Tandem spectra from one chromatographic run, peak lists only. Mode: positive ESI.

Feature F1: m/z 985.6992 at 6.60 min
strong (>30%): 504.344 505.352
medium (5-30%): 104.108 105.110 445.266 337.106 336.395 985.685 506.348 681.251 707.022 505.413 677.732 520.304 845.912 405.263 698.212 553.276

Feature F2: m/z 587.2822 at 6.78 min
strong (>30%): 587.281
medium (5-30%): 270.979 351.937 382.897 469.473 133.098 343.225 178.054 334.239 159.122 419.194 187.149 350.008 368.133 301.102 186.100 468.363 267.131

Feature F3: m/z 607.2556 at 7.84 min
strong (>30%): 325.212 546.226 545.217 605.239 607.257
medium (5-30%): 547.230 326.212 476.230 532.223 501.233 548.240 140.072 168.037 549.243 511.216 306.765 474.233 500.217

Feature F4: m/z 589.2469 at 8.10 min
strong (>30%): 589.246
medium (5-30%): 529.225 531.238 485.234 530.236 487.223 513.227 486.228 205.106 533.259 337.115 301.217
weak (<5%): 147.084 467.435 385.251 516.204 564.371 587.546

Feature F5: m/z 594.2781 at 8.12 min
strong (>30%): 594.282 591.260 533.247 474.259 337.103 293.177 354.673 132.110
medium (5-30%): 179.034 157.070 245.153 224.892 378.871 530.840 206.127 564.258 565.288 287.915

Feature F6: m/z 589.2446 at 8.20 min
strong (>30%): 589.247
medium (5-30%): 301.123 485.228 529.229 530.216 135.123 147.079 175.111 177.058 197.124 587.547 495.580 415.304 106.935 213.122 292.113 165.102 175.147

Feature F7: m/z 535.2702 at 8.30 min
strong (>30%): 535.269
medium (5-30%): 447.223 506.233 433.202 434.245 435.254 507.272 509.275 264.106 80.948 464.292 337.088 157.102 508.278 497.273 421.256 233.186 283.292

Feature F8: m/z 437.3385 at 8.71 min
strong (>30%): 437.337
medium (5-30%): 106.071 150.064 435.289 195.974 200.859 255.144 213.149 199.148 150.130 169.023 204.062 184.887 151.074 186.890 279.132 288.107 174.047

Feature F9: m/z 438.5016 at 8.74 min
strong (>30%): 438.505
medium (5-30%): 196.869 143.083 401.350 184.029 325.980 342.268 370.184 376.325 87.984 184.207 328.094 167.072 109.097 252.872 270.321 228.760 295.171

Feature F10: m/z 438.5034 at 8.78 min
strong (>30%): 438.502
medium (5-30%): 293.136
weak (<5%): 186.220 214.255 85.101 271.323 325.202 242.288 370.716 215.261 278.243 293.068 401.099 180.084 199.109 127.151 165.077 293.167

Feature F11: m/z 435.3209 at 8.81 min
strong (>30%): 98.918 148.120 184.890 293.201 165.061 165.118 147.012 226.953 253.116 297.186 155.011 334.796 176.065 244.870 293.150 286.793

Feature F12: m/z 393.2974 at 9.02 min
strong (>30%): 149.024
medium (5-30%): 121.029 167.040 184.889 122.032 151.025 184.072 121.013 391.244 150.025 214.105 254.142
weak (<5%): 278.140 281.165 283.132 150.940 151.069 89.060

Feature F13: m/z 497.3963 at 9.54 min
strong (>30%): 497.394
medium (5-30%): 494.571 226.014 79.055 250.992 209.991 179.103 430.321 152.964 229.076 265.150 286.823 318.774 409.354 198.151 126.102 268.000 351.226

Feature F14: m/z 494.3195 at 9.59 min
strong (>30%): 421.231 365.167 422.237 309.101 367.173 242.022 492.541 135.016 205.804 366.167 223.205 457.394 252.879 187.938 341.037 371.241 385.200 184.926

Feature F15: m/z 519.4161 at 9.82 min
strong (>30%): 519.417
medium (5-30%): 175.035 275.144 195.132 309.169 123.095 163.001 168.032 279.085 327.212 81.009 241.148 382.862 147.118 183.111 244.176 315.199 291.162

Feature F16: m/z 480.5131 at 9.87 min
strong (>30%): 480.513
medium (5-30%): 256.266 337.110 151.018 243.230 193.080 335.261 140.072 315.280 116.111 102.091 184.886 242.845 206.895 338.110 137.060 157.030 403.351

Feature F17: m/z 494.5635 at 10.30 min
strong (>30%): 494.561
medium (5-30%): 421.250 87.978 190.017 337.221 123.044 253.919 297.034 337.101 419.828 469.442 190.988 142.909 377.045 135.001 199.108 297.148 184.892

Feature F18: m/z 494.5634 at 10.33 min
strong (>30%): 494.562
medium (5-30%): 121.100 162.998 465.479 283.177 363.171 242.281 286.903 184.886 168.034 176.064 177.015 492.348 254.042 298.255 300.805 197.080 253.042

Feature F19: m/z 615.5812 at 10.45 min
strong (>30%): 615.578
medium (5-30%): 237.115 248.015 557.164 216.918 284.813 229.106 353.009 276.029 337.128 462.334 190.023 233.022 233.064 254.142 137.061 245.985 299.116

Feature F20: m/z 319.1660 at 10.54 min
strong (>30%): 319.167 213.114
medium (5-30%): 236.109 251.036 246.050 289.171 107.058 250.102 200.126 275.181 238.112 159.079 233.122 250.155 201.109 317.179 192.128 95.048

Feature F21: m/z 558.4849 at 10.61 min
strong (>30%): 558.487 371.153 233.024 499.375 198.857 181.091 103.010 127.169 303.096 168.039 392.294 138.905 511.500 227.871 189.088 206.892 501.381 266.911

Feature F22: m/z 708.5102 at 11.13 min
strong (>30%): 607.390 551.330 663.457 495.267 608.398
medium (5-30%): 552.326 664.454 496.267 666.482 439.197 665.460 607.256 443.363 496.390 162.994 551.404 276.045 268.869

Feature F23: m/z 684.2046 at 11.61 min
strong (>30%): 359.031 429.087 239.097 355.067 360.025 430.091
medium (5-30%): 225.045 299.065 400.983 474.986 607.379 216.924 167.055 382.058 211.209 227.038 285.011 80.947

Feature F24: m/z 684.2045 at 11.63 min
strong (>30%): 359.030 355.074 360.031 356.074 299.063 239.096 429.084 167.058
medium (5-30%): 342.019 341.016 221.085 417.024 342.868 607.392 430.094 431.079 225.045 266.846

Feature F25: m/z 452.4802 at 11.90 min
strong (>30%): 452.482
medium (5-30%): 228.232 256.261 111.083 199.170 88.075 116.104 163.080 283.258 229.236 197.142 80.946 184.887 183.067 190.042 217.081 256.291 258.290

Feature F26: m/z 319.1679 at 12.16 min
strong (>30%): 319.166
medium (5-30%): 237.114 278.144 80.950 213.121 123.080 200.129 238.107 256.267 222.102 263.119 223.125 68.936 105.007 237.143 195.099 248.216 270.902

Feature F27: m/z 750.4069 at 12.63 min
strong (>30%): 709.371 710.372 711.374
medium (5-30%): 216.923 233.021 205.108 489.784 348.944 302.036 337.104 215.923 352.896 710.485 206.908 218.918 433.856 511.560 278.892

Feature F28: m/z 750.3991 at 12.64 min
strong (>30%): 709.370 712.373 710.372 711.374
medium (5-30%): 453.224 467.361 710.457 216.919 370.736 559.507 255.107 90.981 269.134 510.554 212.999 505.846 272.140 362.923

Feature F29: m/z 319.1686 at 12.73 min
strong (>30%): 319.169 213.113 237.111
medium (5-30%): 107.061 214.117 122.085 265.151 168.061 185.895 99.043 96.863 133.074 279.146 288.010 236.104 262.119 111.063 160.094

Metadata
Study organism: Porites
Acquired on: maXis
Sample: method: maXis QTOF
Dataset: Coral Interface Metabolomics
Keywords: Coral
